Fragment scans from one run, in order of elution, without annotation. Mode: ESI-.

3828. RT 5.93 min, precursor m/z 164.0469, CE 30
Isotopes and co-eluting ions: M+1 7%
121.0285 -- 23 | 149.0235 -- 100 | 164.0471 -- 6

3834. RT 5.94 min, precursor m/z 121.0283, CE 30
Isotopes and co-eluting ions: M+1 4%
65.0020 -- 45 | 83.1799 -- 5 | 86.1804 -- 5 | 87.7982 -- 5 | 93.0334 -- 64 | 121.0284 -- 100

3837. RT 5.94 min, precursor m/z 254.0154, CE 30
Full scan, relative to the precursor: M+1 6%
61.9871 -- 100

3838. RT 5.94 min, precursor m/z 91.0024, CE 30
80.7161 -- 100

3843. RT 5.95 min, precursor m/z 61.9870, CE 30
61.9870 -- 100

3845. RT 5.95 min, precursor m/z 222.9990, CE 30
121.0284 -- 3 | 135.0443 -- 2 | 147.0443 -- 8 | 149.0235 -- 74 | 152.0106 -- 4 | 163.0393 -- 4 | 164.0471 -- 100 | 179.0706 -- 11 | 193.0137 -- 11 | 208.0374 -- 49

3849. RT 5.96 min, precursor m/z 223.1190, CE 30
135.0441 -- 2 | 147.0443 -- 8 | 149.0235 -- 62 | 152.0108 -- 4 | 163.0392 -- 3 | 164.0471 -- 100 | 179.0708 -- 12 | 193.0138 -- 8 | 208.0375 -- 50

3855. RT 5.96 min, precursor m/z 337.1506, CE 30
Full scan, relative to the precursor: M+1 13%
87.7740 -- 97 | 100.2133 -- 100 | 174.5511 -- 82 | 193.8156 -- 76

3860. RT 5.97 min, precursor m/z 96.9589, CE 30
79.9561 -- 6 | 96.9589 -- 100

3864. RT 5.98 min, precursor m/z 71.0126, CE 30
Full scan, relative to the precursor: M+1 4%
53.0021 -- 4 | 69.0954 -- 2 | 71.0126 -- 100

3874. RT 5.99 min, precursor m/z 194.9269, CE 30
96.9589 -- 100

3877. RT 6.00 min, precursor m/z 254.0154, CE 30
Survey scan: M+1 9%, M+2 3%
61.9871 -- 100

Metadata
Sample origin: Arabidopsis thaliana
Mass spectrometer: Thermo Q Exactive HF hybrid Orbitrap
Method: HILIC amide, negative mode
Material: plant tissue
Title: Arabidopsis Nit1 knockout metabolomics
Accession: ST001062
